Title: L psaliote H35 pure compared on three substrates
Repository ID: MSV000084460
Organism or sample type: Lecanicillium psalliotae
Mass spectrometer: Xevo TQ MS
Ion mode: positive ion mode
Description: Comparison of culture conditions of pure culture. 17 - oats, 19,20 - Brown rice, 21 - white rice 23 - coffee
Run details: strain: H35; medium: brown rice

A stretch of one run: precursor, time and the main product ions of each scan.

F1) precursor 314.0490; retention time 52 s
+ ≤ 5 %: 278.0765 / 248.0773 / 232.0802 / 181.0873 / 178.0756 / 143.0169 / 137.0609
++ 5–25 %: 296.0808 / 97.0298
++++ > 60 %: 136.0621

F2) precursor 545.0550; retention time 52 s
++ 5–25 %: 485.0112 / 466.9961 / 325.0336 / 324.0169 / 323.0200 / 280.0872 / 279.0845 / 278.0007 / 262.0060 / 189.9839 / 188.9887 / 136.0623
+++ 25–60 %: 250.0040
++++ > 60 %: 322.0251

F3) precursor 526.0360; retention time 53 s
++ 5–25 %: 375.0685 / 366.0879 / 324.0355 / 186.9616 / 136.0650
+++ 25–60 %: 432.8327 / 347.0123 / 345.0004 / 323.0477 / 291.9955 / 250.0147 / 249.9988 / 225.9976
++++ > 60 %: 322.0212

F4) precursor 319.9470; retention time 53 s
++ 5–25 %: 281.0264 / 279.0996 / 277.9792 / 239.9377 / 223.0002 / 220.0151 / 193.9749 / 167.9744
+++ 25–60 %: 279.0045 / 221.9513 / 193.9547 / 177.9582
++++ > 60 %: 239.9581 / 195.9692

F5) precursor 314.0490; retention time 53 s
+ ≤ 5 %: 297.0873 / 250.0917 / 248.0733 / 191.9899 / 181.0849 / 180.0905 / 164.0527
++ 5–25 %: 296.0845 / 278.0680 / 178.0744 / 143.0198 / 137.0613 / 97.0284
++++ > 60 %: 136.0616

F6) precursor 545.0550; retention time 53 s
++ 5–25 %: 443.0334 / 324.0211 / 321.0347 / 279.0970 / 278.0004 / 262.0038 / 254.9746 / 251.0000 / 241.9949
+++ 25–60 %: 485.0105 / 409.1249 / 250.0000 / 136.0611
++++ > 60 %: 322.0239

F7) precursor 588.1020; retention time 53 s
++ 5–25 %: 457.0772 / 394.0450 / 393.0419 / 381.0349 / 339.0248 / 324.0240 / 323.0269 / 291.0036 / 263.0127 / 262.0029 / 248.9915 / 136.0603
+++ 25–60 %: 250.0005
++++ > 60 %: 322.0233

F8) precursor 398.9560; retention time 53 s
+++ 25–60 %: 355.0718 / 352.0374 / 303.0087 / 266.2614 / 266.1338 / 240.9872 / 217.9663 / 207.9936 / 201.0239 / 189.9856 / 150.0623
++++ > 60 %: 322.0227 / 266.1222 / 136.0605

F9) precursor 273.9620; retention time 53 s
++ 5–25 %: 233.0020 / 230.1396 / 211.9574 / 172.8612
+++ 25–60 %: 236.9855 / 235.9849 / 235.0165 / 232.9767 / 195.9483 / 193.9547 / 192.0400 / 191.9961
++++ > 60 %: 234.9784 / 191.0323

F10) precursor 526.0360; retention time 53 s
+++ 25–60 %: 465.9980 / 444.2313 / 434.9904 / 396.9904 / 305.0649 / 277.9949 / 219.0020 / 191.9979 / 136.0573
++++ > 60 %: 322.0333 / 322.0163 / 250.0072 / 192.0087 / 182.9931

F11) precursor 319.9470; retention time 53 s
++ 5–25 %: 295.0496 / 278.0170 / 248.9830 / 236.9493 / 230.9993 / 207.9930 / 199.9689 / 196.9655
+++ 25–60 %: 263.9424 / 221.9540 / 174.9732 / 158.9749
++++ > 60 %: 239.9557 / 195.9686

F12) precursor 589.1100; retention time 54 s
++ 5–25 %: 457.0743 / 453.0544 / 394.0403 / 339.0257 / 324.0243 / 323.0252 / 291.0021 / 277.9993 / 262.0012 / 248.9938 / 235.9838 / 136.0635
+++ 25–60 %: 250.0015
++++ > 60 %: 322.0231

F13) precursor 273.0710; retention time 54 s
++ 5–25 %: 268.3123 / 234.9967 / 233.0065 / 229.0574 / 213.9989 / 201.1209 / 192.0430 / 191.9840 / 184.8663 / 184.0056
+++ 25–60 %: 255.1005 / 192.0014 / 139.0633
++++ > 60 %: 191.0339

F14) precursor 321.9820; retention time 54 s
++ 5–25 %: 263.9543 / 83.0492
+++ 25–60 %: 284.0260 / 282.0148 / 281.0289 / 239.9978 / 239.9599 / 177.9590 / 173.8692 / 144.0475 / 111.0474
++++ > 60 %: 285.1021 / 195.9706 / 188.9878

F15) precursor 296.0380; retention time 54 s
++ 5–25 %: 279.0720 / 220.0873 / 211.0169 / 191.9986 / 179.0714 / 166.9666 / 139.1006 / 87.0255 / 68.0466
+++ 25–60 %: 278.0704 / 248.0728 / 178.0711 / 143.0177
++++ > 60 %: 136.0625

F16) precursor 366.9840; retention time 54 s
++ 5–25 %: 324.0322 / 321.0219 / 320.0272 / 303.0043 / 277.9894 / 276.0121 / 251.0039 / 248.9957 / 207.9895 / 191.9992 / 189.9797
+++ 25–60 %: 262.0036 / 250.0034
++++ > 60 %: 322.0244

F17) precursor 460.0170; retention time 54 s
++ 5–25 %: 406.0735 / 400.0374 / 355.9576 / 329.0186 / 328.1061 / 323.0181 / 321.0190 / 315.0512 / 251.0030 / 246.0078 / 136.0623
+++ 25–60 %: 322.0348 / 250.0014
++++ > 60 %: 322.0165

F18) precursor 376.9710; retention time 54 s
++ 5–25 %: 361.9347 / 361.0134 / 336.1690 / 335.0186 / 333.1335 / 331.1442 / 248.9992 / 195.9734 / 189.9780 / 149.1818 / 149.0230
+++ 25–60 %: 337.1802 / 336.0596
++++ > 60 %: 335.1652

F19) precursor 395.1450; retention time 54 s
+++ 25–60 %: 377.1758 / 377.1595 / 352.0578 / 305.0224 / 285.8813 / 280.1115 / 278.1182 / 278.1056 / 263.0041 / 262.1333 / 261.9386
++++ > 60 %: 377.0094 / 321.0166 / 266.1248

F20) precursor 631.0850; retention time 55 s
++ 5–25 %: 631.0897 / 614.0770 / 613.0787 / 553.0645 / 499.0445 / 480.0142 / 377.0037 / 369.0122 / 299.0207 / 136.0584
+++ 25–60 %: 482.0408 / 453.0379 / 322.0234
++++ > 60 %: 481.0360

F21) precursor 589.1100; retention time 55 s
+ ≤ 5 %: 189.9787
++ 5–25 %: 457.0760 / 394.0435 / 339.0264 / 324.0230 / 323.0267 / 304.0091 / 303.0071 / 291.0043 / 277.9988 / 262.0003 / 248.9931
+++ 25–60 %: 250.0016
++++ > 60 %: 322.0232

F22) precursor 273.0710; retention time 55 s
++ 5–25 %: 235.9861 / 235.8629 / 234.9931 / 227.0228 / 189.9770 / 189.9430 / 172.8633
+++ 25–60 %: 255.1080 / 195.0862 / 192.0380 / 139.0552
++++ > 60 %: 213.0959 / 191.9976 / 191.0337

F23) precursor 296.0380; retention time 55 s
++ 5–25 %: 149.0612 / 53.0371
+++ 25–60 %: 279.2141 / 257.1219 / 248.0774 / 236.9291 / 222.0099 / 220.0743 / 205.0473 / 182.0418 / 171.1181
++++ > 60 %: 178.0758 / 143.0187 / 136.0612

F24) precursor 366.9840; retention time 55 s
++ 5–25 %: 352.0549 / 324.0268 / 323.0268 / 277.9983 / 274.0103 / 251.0023 / 248.9925 / 236.1114 / 220.9954 / 207.9916 / 191.9925
+++ 25–60 %: 262.0008
++++ > 60 %: 322.0236 / 250.0060

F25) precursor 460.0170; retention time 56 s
++ 5–25 %: 408.1433 / 360.0128 / 345.9505 / 345.1244 / 333.0219 / 330.9933 / 328.0405 / 297.0484 / 276.0037 / 249.9921 / 238.9557
+++ 25–60 %: 328.1041 / 193.0232
++++ > 60 %: 322.0241

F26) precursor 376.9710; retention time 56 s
+++ 25–60 %: 338.1849 / 336.1735 / 336.1581 / 290.9995 / 290.0526 / 261.9990 / 253.1997 / 250.0010 / 248.9977 / 242.9910 / 193.9757
++++ > 60 %: 335.1627 / 278.1189 / 265.2010

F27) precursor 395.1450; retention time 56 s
++ 5–25 %: 249.9974
+++ 25–60 %: 395.1465 / 392.0945 / 378.1539 / 377.3252 / 377.0182 / 331.0221 / 322.0264 / 312.1696 / 280.1160 / 278.1043 / 253.9552 / 197.9878
++++ > 60 %: 377.1720

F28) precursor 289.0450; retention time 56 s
++ 5–25 %: 270.9716 / 270.9569 / 269.9744 / 252.0723 / 248.9662 / 207.9918 / 190.9917 / 186.8787 / 147.0876
+++ 25–60 %: 262.9948 / 249.9791 / 234.0056 / 206.9844
++++ > 60 %: 248.9954

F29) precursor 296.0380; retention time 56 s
++ 5–25 %: 172.0354 / 140.0972
+++ 25–60 %: 282.0421 / 277.1034 / 277.0179 / 260.0457 / 256.2644 / 253.0410 / 252.1853 / 215.9743 / 215.0053 / 139.9826 / 124.0358
++++ > 60 %: 217.9940

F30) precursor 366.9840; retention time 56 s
++ 5–25 %: 323.0204 / 321.0316 / 303.0038 / 277.9932 / 275.0109 / 251.0010 / 207.9898 / 190.9877 / 189.9809 / 135.0543
+++ 25–60 %: 262.0007 / 248.9962
++++ > 60 %: 322.0223 / 250.0036

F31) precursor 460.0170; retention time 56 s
++ 5–25 %: 419.9744 / 377.0334 / 376.9998 / 346.1261 / 342.0765 / 274.0100 / 250.0907 / 189.9838 / 185.0913
+++ 25–60 %: 442.1866 / 322.0211 / 294.0125 / 244.1198
++++ > 60 %: 328.1013

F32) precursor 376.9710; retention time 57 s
++ 5–25 %: 333.1473 / 257.9972 / 86.0970
+++ 25–60 %: 337.1793 / 336.0540 / 334.0100 / 303.0123 / 294.9964 / 277.0454 / 269.2155 / 248.9899 / 240.2373 / 166.9660
++++ > 60 %: 335.1673

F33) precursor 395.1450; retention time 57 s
+++ 25–60 %: 356.9935 / 352.0725 / 349.0121 / 321.0246 / 308.0565 / 291.9063 / 287.9068 / 266.1152 / 265.9467 / 262.1290 / 120.0808
++++ > 60 %: 377.1764 / 377.0037 / 352.0515

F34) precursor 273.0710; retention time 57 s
++ 5–25 %: 258.0255 / 229.0654 / 189.9772
+++ 25–60 %: 255.0949 / 247.0617 / 237.0948 / 235.0156 / 233.9840 / 230.1315 / 213.0948 / 139.0583
++++ > 60 %: 255.1040 / 191.9963 / 191.0331

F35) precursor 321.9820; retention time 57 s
+++ 25–60 %: 307.0556 / 283.1039 / 251.0566 / 242.9341 / 201.8744 / 188.9896 / 182.9752 / 176.9688 / 166.0165 / 157.8775 / 138.0210 / 133.9592 / 129.9622
++++ > 60 %: 285.1033

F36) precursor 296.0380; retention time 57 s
++ 5–25 %: 281.0422 / 257.9983 / 255.9836 / 226.9655 / 200.0124 / 191.9940 / 164.9859 / 81.0436
+++ 25–60 %: 277.1285 / 258.9835 / 238.9446 / 136.0593 / 95.9612
++++ > 60 %: 271.0580

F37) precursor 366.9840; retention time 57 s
++ 5–25 %: 323.0274 / 304.0128 / 303.0049 / 290.0061 / 277.9912 / 235.9844 / 207.9897 / 191.9996 / 190.9904 / 189.9784
+++ 25–60 %: 262.0006 / 250.0000 / 248.9934
++++ > 60 %: 322.0248

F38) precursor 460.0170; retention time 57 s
++ 5–25 %: 345.1344 / 306.0255 / 300.9336 / 286.0057 / 260.0086
+++ 25–60 %: 418.0511 / 416.1970 / 367.8211 / 329.1201 / 328.1146 / 250.0109 / 249.0037
++++ > 60 %: 328.1034 / 322.0228

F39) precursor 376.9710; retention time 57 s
++ 5–25 %: 360.9291 / 358.0834 / 336.1682 / 302.9989 / 279.1508 / 275.0109 / 265.1950 / 262.0021 / 250.9622 / 248.9882 / 166.0531 / 136.0643
+++ 25–60 %: 285.0326
++++ > 60 %: 335.1685

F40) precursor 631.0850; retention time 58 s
++ 5–25 %: 615.0752 / 614.0753 / 613.0844 / 613.0603 / 499.0348 / 482.0240 / 469.0088 / 299.0037 / 262.0077 / 250.0037 / 136.0650
+++ 25–60 %: 453.0334 / 322.0247
++++ > 60 %: 481.0359

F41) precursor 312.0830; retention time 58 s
+ ≤ 5 %: 294.1252 / 275.0144 / 272.0210 / 252.0895 / 239.9765 / 227.0684 / 202.8987 / 193.9505 / 187.2135 / 162.0805 / 98.9705
++ 5–25 %: 181.0900
+++ 25–60 %: 136.0626
++++ > 60 %: 180.0878

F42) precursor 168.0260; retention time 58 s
++ 5–25 %: 153.0026 / 151.0610 / 150.1297 / 140.0442 / 137.0535 / 130.0098 / 113.9646 / 108.9627 / 70.9570
+++ 25–60 %: 128.9507 / 95.0230
++++ > 60 %: 150.0553 / 136.0514 / 96.9608

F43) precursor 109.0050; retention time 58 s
++++ > 60 %: 83.0243 / 82.0449

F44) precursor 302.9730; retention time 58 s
++ 5–25 %: 286.1123 / 262.0100 / 223.9602 / 216.9726 / 192.0274 / 174.9738 / 173.8724 / 154.9874 / 72.9415
+++ 25–60 %: 285.1055 / 265.9792 / 188.9844 / 102.0903
++++ > 60 %: 261.0058

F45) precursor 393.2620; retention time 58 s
++ 5–25 %: 377.1741 / 354.0248 / 347.0714 / 309.1481 / 303.0144 / 262.0353 / 111.0852
+++ 25–60 %: 331.9453 / 321.0172 / 314.3844 / 312.1746 / 310.1661 / 261.0059
++++ > 60 %: 311.1657

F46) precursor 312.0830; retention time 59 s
+ ≤ 5 %: 242.9956 / 227.9988 / 226.0768 / 198.0777 / 189.0795 / 138.0345 / 127.9622 / 97.0276
++ 5–25 %: 294.9754 / 181.0891 / 162.0805 / 137.0661 / 136.0612
++++ > 60 %: 180.0885

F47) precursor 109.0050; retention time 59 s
+++ 25–60 %: 70.9377
++++ > 60 %: 82.0394

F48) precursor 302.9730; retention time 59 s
++ 5–25 %: 285.1062 / 264.9908 / 263.9889 / 217.8583 / 212.9831 / 174.8786 / 173.8672 / 172.8633 / 170.9704 / 132.9513 / 112.0010
+++ 25–60 %: 174.0350 / 102.0931
++++ > 60 %: 261.0019

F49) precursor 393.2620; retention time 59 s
++ 5–25 %: 353.1755 / 305.0500 / 293.0291 / 221.0635
+++ 25–60 %: 377.1609 / 377.0110 / 355.0091 / 354.0015 / 331.9970 / 321.0262 / 292.9886 / 262.1303 / 166.0693
++++ > 60 %: 311.1672

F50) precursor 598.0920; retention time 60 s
++ 5–25 %: 503.3764 / 470.4563 / 459.0648 / 430.8929 / 403.0189 / 351.0329 / 319.0468 / 260.9967
+++ 25–60 %: 410.9127 / 392.0271 / 359.9723 / 337.0383 / 335.0338
++++ > 60 %: 391.0303

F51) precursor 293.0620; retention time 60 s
+++ 25–60 %: 276.0595 / 261.0049 / 251.9965 / 250.9896 / 250.9706 / 247.0589 / 207.9914 / 206.9824 / 174.9646 / 165.9604 / 136.0623 / 111.0439
++++ > 60 %: 275.0575 / 188.9857

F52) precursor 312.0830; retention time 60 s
+ ≤ 5 %: 293.0640 / 273.1112 / 273.0051 / 246.0987 / 233.2016 / 211.0252 / 168.0606 / 166.0540 / 162.0800 / 120.0804
++ 5–25 %: 181.0920 / 137.0657 / 136.0639
++++ > 60 %: 180.0881

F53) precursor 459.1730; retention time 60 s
+++ 25–60 %: 395.0271 / 387.4433 / 385.8079 / 343.9970 / 340.0099 / 339.1987 / 327.9650 / 277.9332 / 261.0019
++++ > 60 %: 374.4482 / 345.0031 / 331.9619 / 310.0820 / 303.0053

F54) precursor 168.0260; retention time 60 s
+ ≤ 5 %: 137.0489 / 108.0257 / 95.0681
++ 5–25 %: 168.0291 / 153.0051 / 151.0581 / 151.0255 / 126.9535 / 114.9733
+++ 25–60 %: 128.9509 / 96.9621 / 95.0253
++++ > 60 %: 150.0565 / 136.0504

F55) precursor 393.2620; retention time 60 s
++ 5–25 %: 378.1736 / 355.8773 / 349.0111 / 308.0202 / 249.1031 / 139.9819
+++ 25–60 %: 377.1588 / 377.0147 / 348.0311 / 320.9738 / 303.0119 / 276.1124
++++ > 60 %: 321.0259 / 311.1681

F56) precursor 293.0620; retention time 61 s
+++ 25–60 %: 252.0179 / 231.0868 / 212.9864 / 188.9792 / 180.9835 / 167.9805 / 83.0498
++++ > 60 %: 275.0528 / 261.0054 / 207.9925 / 206.9802 / 176.9631 / 174.9662 / 111.0453

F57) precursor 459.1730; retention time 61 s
+++ 25–60 %: 377.9998 / 293.0301 / 248.9867 / 224.9787 / 216.9356 / 194.9621 / 170.9810
++++ > 60 %: 377.0103 / 361.0428 / 349.9763 / 345.0302 / 320.9699 / 303.0118 / 269.9645

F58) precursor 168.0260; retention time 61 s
++ 5–25 %: 168.0271 / 164.8151 / 151.0637 / 126.9582 / 122.0604 / 112.9552 / 108.9644 / 95.0361 / 95.0234 / 94.0683
+++ 25–60 %: 150.0552 / 128.9515 / 96.9619
++++ > 60 %: 136.0503

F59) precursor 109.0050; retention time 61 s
+++ 25–60 %: 93.0330 / 82.0472 / 82.0405 / 78.0497
++++ > 60 %: 94.0385 / 56.0158

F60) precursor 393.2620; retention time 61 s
++ 5–25 %: 378.0277 / 336.0242 / 324.0141 / 312.1706 / 273.9800 / 269.0077 / 249.0321 / 218.0479 / 166.0701 / 160.9488
+++ 25–60 %: 377.0017 / 321.0159 / 309.1487
++++ > 60 %: 311.1658

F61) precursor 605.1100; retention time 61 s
+++ 25–60 %: 544.1130 / 512.9188 / 463.9716 / 462.8434 / 451.9569 / 417.9278 / 341.9832 / 338.0111 / 292.0138 / 266.9993 / 260.9993 / 245.8931 / 199.9794
++++ > 60 %: 265.9948

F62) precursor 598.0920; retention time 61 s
+++ 25–60 %: 557.0815 / 438.0187 / 434.9399 / 405.0518 / 401.0498 / 391.0084 / 377.0573 / 377.0367 / 375.0697 / 375.0229 / 240.0121
++++ > 60 %: 393.0399 / 391.0295 / 152.0563

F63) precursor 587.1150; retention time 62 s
++ 5–25 %: 302.0107 / 242.9895 / 241.9881 / 230.9922 / 216.9815 / 203.0032 / 200.9794 / 173.9591
+++ 25–60 %: 321.0261 / 320.0164 / 199.9769 / 188.9858 / 174.9672
++++ > 60 %: 303.0154

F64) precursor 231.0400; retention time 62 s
++ 5–25 %: 215.1194 / 190.9888
+++ 25–60 %: 231.0420 / 214.0418 / 193.9305 / 191.0304 / 188.9852 / 179.1023 / 170.0728 / 151.9427 / 148.9150 / 144.0142
++++ > 60 %: 213.0322 / 189.0403

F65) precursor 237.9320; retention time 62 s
++ 5–25 %: 174.9910 / 159.0230
+++ 25–60 %: 219.0224 / 192.9911 / 187.0275 / 185.0052 / 183.9374 / 156.9651 / 156.9536 / 155.9730 / 85.0283
++++ > 60 %: 197.9887 / 197.9792 / 174.9743

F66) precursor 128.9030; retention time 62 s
+ ≤ 5 %: 114.0415 / 113.9671 / 112.9851 / 111.0461 / 91.0531
++ 5–25 %: 112.0441 / 110.0290 / 105.0313
++++ > 60 %: 110.0369

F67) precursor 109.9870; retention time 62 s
++++ > 60 %: 108.0438

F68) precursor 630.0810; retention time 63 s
+++ 25–60 %: 591.0690 / 552.0594 / 261.0031 / 242.9922 / 231.0932 / 111.0449
++++ > 60 %: 612.0787 / 594.0618 / 406.0000 / 303.0167 / 231.0835 / 230.9946 / 189.0772 / 188.9843

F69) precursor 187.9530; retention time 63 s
++ 5–25 %: 163.0830 / 163.0479 / 148.0282 / 129.0052
+++ 25–60 %: 171.0192 / 169.9961 / 151.0176 / 147.0475 / 146.0616 / 145.9894 / 128.9602 / 103.9735
++++ > 60 %: 150.0712 / 149.0239

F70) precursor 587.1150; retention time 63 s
+++ 25–60 %: 321.0274 / 320.0170 / 304.0192 / 259.9978 / 230.9958 / 216.9782 / 200.9801 / 188.9818 / 187.9761 / 174.9689 / 173.9619
++++ > 60 %: 303.0151 / 261.0051 / 199.9743

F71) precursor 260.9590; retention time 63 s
++ 5–25 %: 180.9609
+++ 25–60 %: 237.0078 / 233.0453 / 225.0451 / 222.0195 / 221.9798 / 219.0513 / 201.0146 / 180.9917 / 180.0433 / 178.9026 / 162.0483 / 114.9496
++++ > 60 %: 218.9932

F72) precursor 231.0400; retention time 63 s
++ 5–25 %: 193.9837 / 192.9866 / 192.9740 / 191.0412 / 171.0201 / 158.9998 / 146.9774 / 122.0424
+++ 25–60 %: 191.9433 / 145.0062 / 110.9775 / 83.0478
++++ > 60 %: 213.0312 / 111.0463

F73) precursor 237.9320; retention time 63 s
+++ 25–60 %: 199.9736 / 199.0064 / 198.9717 / 196.0080 / 184.0777 / 183.9314 / 166.0381 / 154.0351 / 136.9675 / 115.9566 / 113.9587
++++ > 60 %: 197.9827 / 174.9676 / 156.9599

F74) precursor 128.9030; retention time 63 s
+ ≤ 5 %: 111.9828
++ 5–25 %: 113.9640 / 112.0304 / 111.9919 / 111.0410 / 109.0413 / 82.0418
+++ 25–60 %: 112.0448
++++ > 60 %: 110.0348

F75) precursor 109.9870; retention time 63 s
++++ > 60 %: 82.0371 / 80.0503 / 55.0558

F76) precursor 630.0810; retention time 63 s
+++ 25–60 %: 613.0805 / 612.0832 / 612.0646 / 594.0759 / 594.0446 / 552.0524 / 405.9913 / 361.9629 / 231.0874 / 188.9869 / 101.0648
++++ > 60 %: 534.0464 / 303.0179 / 111.0432

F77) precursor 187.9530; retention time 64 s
++ 5–25 %: 172.0787 / 164.9944 / 151.0221 / 151.0043 / 149.0805 / 149.0333 / 147.0593 / 133.0464 / 132.0480 / 127.0362 / 109.9483 / 80.9430
+++ 25–60 %: 149.0198
++++ > 60 %: 150.0748

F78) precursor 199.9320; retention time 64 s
++ 5–25 %: 183.0339 / 168.0807 / 159.0049 / 141.9945 / 131.9687 / 113.9603 / 77.0624
+++ 25–60 %: 181.9818 / 159.0247 / 145.1138 / 141.9579 / 138.0136 / 96.9596
++++ > 60 %: 97.9677

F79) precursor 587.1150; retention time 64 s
++ 5–25 %: 320.0222 / 304.0180 / 259.9971 / 242.9942 / 216.9780 / 187.9766 / 173.9590
+++ 25–60 %: 321.0219 / 261.0047 / 200.9853 / 199.9746 / 188.9824 / 174.9682
++++ > 60 %: 303.0162

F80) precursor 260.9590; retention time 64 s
+++ 25–60 %: 242.0298 / 200.0028 / 198.9936 / 197.1002 / 152.0546 / 140.0681
++++ > 60 %: 225.8655 / 222.0178 / 221.9807 / 219.0609 / 219.0251 / 218.9930 / 216.9816 / 132.9586

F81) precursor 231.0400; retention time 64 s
++ 5–25 %: 152.9010 / 147.0828 / 144.0080
+++ 25–60 %: 194.0417 / 184.0982 / 175.9228 / 146.9724 / 145.0085 / 136.0729 / 132.9554 / 112.0440
++++ > 60 %: 213.0323 / 111.0425 / 83.0502

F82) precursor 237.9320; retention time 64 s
++ 5–25 %: 217.0552 / 196.9850 / 185.0147 / 172.9888 / 153.9966
+++ 25–60 %: 223.0505 / 199.9779 / 199.0108 / 197.9827 / 197.0037 / 154.9768 / 153.0202 / 112.9870
++++ > 60 %: 156.9568

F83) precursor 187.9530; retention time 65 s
++ 5–25 %: 171.0197 / 154.9334 / 150.9641 / 149.0219 / 148.0589 / 139.0784 / 129.0569 / 128.1034 / 121.0252 / 114.9693 / 111.0385 / 102.0390
+++ 25–60 %: 132.0504
++++ > 60 %: 150.0736

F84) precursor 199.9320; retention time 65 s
++ 5–25 %: 127.0001 / 117.0530 / 102.0229 / 86.0933
+++ 25–60 %: 167.0606 / 158.1002 / 141.9941 / 141.9580 / 140.9611 / 117.9368 / 96.9627
++++ > 60 %: 160.0051 / 159.0254 / 97.9709

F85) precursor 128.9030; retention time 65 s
++ 5–25 %: 113.9692 / 112.9222 / 111.9838
+++ 25–60 %: 113.9597 / 110.0378
++++ > 60 %: 112.0442

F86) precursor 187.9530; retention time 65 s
+++ 25–60 %: 173.0758 / 171.0320 / 168.9763 / 163.0473 / 153.0053 / 150.9735 / 150.0426 / 133.0174 / 131.9260 / 124.9936 / 114.9963 / 69.0309
++++ > 60 %: 150.0762 / 149.0216

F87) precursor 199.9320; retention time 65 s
++ 5–25 %: 168.0378 / 167.0338 / 158.0041 / 141.9627 / 128.9644 / 115.9789 / 114.9544
+++ 25–60 %: 159.0306 / 141.9938 / 117.9337 / 116.0698 / 96.9623
++++ > 60 %: 160.0072 / 97.9715

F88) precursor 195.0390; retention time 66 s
++ 5–25 %: 179.0791 / 179.0253 / 173.0161 / 156.0213 / 139.0677 / 132.0243 / 114.9488 / 113.9353 / 111.9851 / 111.9729 / 98.9769
+++ 25–60 %: 178.0749 / 155.9758
++++ > 60 %: 138.0661

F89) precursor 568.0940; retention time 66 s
++ 5–25 %: 344.0078 / 301.0221 / 216.9871 / 215.9696 / 187.9692 / 185.9610 / 171.0630 / 111.0428
+++ 25–60 %: 303.0179 / 259.9995 / 200.9793 / 174.9645
++++ > 60 %: 199.9757 / 173.9587

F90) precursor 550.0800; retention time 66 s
+ ≤ 5 %: 278.9965 / 235.0153
++ 5–25 %: 533.0891 / 515.0449 / 448.0304 / 311.1797 / 285.1066 / 274.1241 / 272.1166 / 261.0035 / 259.9980 / 200.9753 / 199.9772
++++ > 60 %: 273.1160

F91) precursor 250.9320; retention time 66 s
+++ 25–60 %: 227.0090 / 212.0014 / 205.0077 / 188.9834 / 186.8458 / 126.9855 / 81.0373
++++ > 60 %: 242.9936 / 213.0381 / 213.0259 / 170.9850 / 167.9735 / 164.9973 / 136.0603
